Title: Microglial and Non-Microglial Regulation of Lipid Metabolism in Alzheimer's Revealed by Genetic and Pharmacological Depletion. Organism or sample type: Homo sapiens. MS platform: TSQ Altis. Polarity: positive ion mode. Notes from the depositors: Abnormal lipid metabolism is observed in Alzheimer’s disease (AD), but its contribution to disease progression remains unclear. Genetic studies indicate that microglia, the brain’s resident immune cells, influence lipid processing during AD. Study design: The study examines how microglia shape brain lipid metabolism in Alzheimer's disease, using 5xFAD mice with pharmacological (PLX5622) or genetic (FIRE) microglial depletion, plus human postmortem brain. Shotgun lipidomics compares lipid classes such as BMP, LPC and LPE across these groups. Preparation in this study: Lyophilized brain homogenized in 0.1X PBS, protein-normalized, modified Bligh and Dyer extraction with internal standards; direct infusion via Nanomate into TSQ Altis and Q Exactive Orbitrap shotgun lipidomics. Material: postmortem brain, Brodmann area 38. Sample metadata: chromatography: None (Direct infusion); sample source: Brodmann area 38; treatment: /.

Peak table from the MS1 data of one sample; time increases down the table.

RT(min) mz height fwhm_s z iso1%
5.64 661.7 4.0e5 29 - -
5.64 969.4 3.5e5 23 - -
5.64 828.0 3.3e5 15 - -
5.64 687.5 3.2e5 12 - -
5.64 869.3 3.1e5 9 - -
5.64 970.9 3.0e5 26 - -
5.65 666.5 5.5e5 10 - -
5.65 909.4 4.2e5 7 1 91
5.65 913.4 4.0e5 5 - -
5.65 704.7 4.0e5 18 - -
5.65 748.9 3.9e5 9 - -
5.65 636.6 3.3e5 29 - -
5.65 677.1 3.3e5 16 - -
5.65 890.7 3.3e5 17 - -
5.65 884.4 3.0e5 42 - -
5.66 653.8 5.2e5 10 - -
5.66 750.6 5.2e5 42 - -
5.66 830.9 4.3e5 9 - -
5.66 957.4 4.3e5 10 - -
5.66 878.3 2.9e5 19 - -
5.68 674.9 5.8e5 17 - -
5.68 651.1 5.2e5 6 - -
5.68 641.1 5.0e5 4 - -
5.68 690.9 3.8e5 42 - -
5.68 642.9 3.6e5 41 - -
5.68 644.9 3.3e5 14 - -
5.68 676.7 3.1e5 12 - -
5.69 722.5 6.1e5 47 - -
5.69 733.4 5.3e5 21 - -
5.69 927.8 4.4e5 26 - -
5.69 647.8 3.9e5 22 - -
5.69 901.1 3.5e5 9 - -
5.69 684.7 3.4e5 7 - -
5.69 926.9 3.3e5 40 - -
5.69 646.5 3.3e5 23 - -
5.69 627.0 3.1e5 5 - -
5.69 998.0 3.1e5 10 - -
5.69 943.3 3.0e5 23 - -
5.70 746.4 4.1e5 11 - -
5.70 637.9 4.0e5 16 - -
5.70 687.1 3.9e5 4 - -
5.70 629.8 3.8e5 309 - -
5.70 652.8 3.6e5 10 - -
5.70 728.7 3.4e5 14 - -
5.70 630.4 3.4e5 8 - -
5.70 720.8 3.1e5 12 - -
5.70 934.7 3.1e5 32 - -
5.70 923.3 2.9e5 17 - -
5.72 631.5 5.2e5 31 - -
5.72 705.9 3.6e5 32 - -
5.72 676.3 3.4e5 42 - -
5.73 939.7 3.8e5 24 - -
5.73 699.6 3.7e5 14 - -
5.73 606.5 3.4e5 9 - -
5.73 634.2 3.4e5 24 - -
5.73 843.0 3.0e5 6 - -
5.73 868.4 2.9e5 32 - -
5.74 732.5 6.1e5 7 - -
5.74 733.5 5.1e5 36 - -
5.74 975.6 4.2e5 6 - -
5.74 708.2 4.2e5 8 - -
5.74 845.2 3.1e5 8 - -
5.76 843.6 5.2e5 16 - -
5.76 941.8 3.4e5 9 - -
5.76 650.0 3.3e5 7 - -
5.76 865.2 3.2e5 11 - -
5.76 896.5 3.2e5 25 - -
5.76 951.3 3.0e5 30 - -
5.77 731.2 4.0e5 26 - -
5.77 688.9 3.7e5 18 - -
5.77 635.0 3.5e5 14 - -
5.77 858.8 3.5e5 10 - -
5.77 889.0 3.3e5 7 - -
5.77 614.8 3.2e5 14 - -
5.77 628.9 3.2e5 6 - -
5.77 609.1 3.2e5 9 - -
5.78 607.0 3.8e5 7 - -
5.78 944.5 3.6e5 5 - -
5.78 892.6 3.3e5 9 - -
5.78 899.9 3.3e5 6 - -
5.78 961.4 3.1e5 30 - -
5.78 626.1 3.0e5 13 - -
5.78 645.9 3.0e5 17 - -
5.78 612.3 2.9e5 10 - -
5.80 603.2 6.0e5 10 - -
5.80 691.6 4.6e5 20 - -
5.80 718.9 3.8e5 4 - -
5.80 678.0 3.6e5 67 - -
5.80 746.2 3.1e5 6 - -
5.81 845.6 5.2e5 21 - -
5.81 822.8 3.9e5 7 - -
5.81 686.6 3.2e5 10 - -
5.81 687.5 3.1e5 23 - -
5.81 640.7 3.1e5 7 - -
5.82 669.5 1.1e6 21 1 31
5.82 829.6 5.2e5 15 - -
5.82 717.2 3.2e5 34 - -
5.82 637.6 2.9e5 14 - -
5.84 835.5 3.8e5 12 - -
5.84 992.5 3.3e5 26 1 80
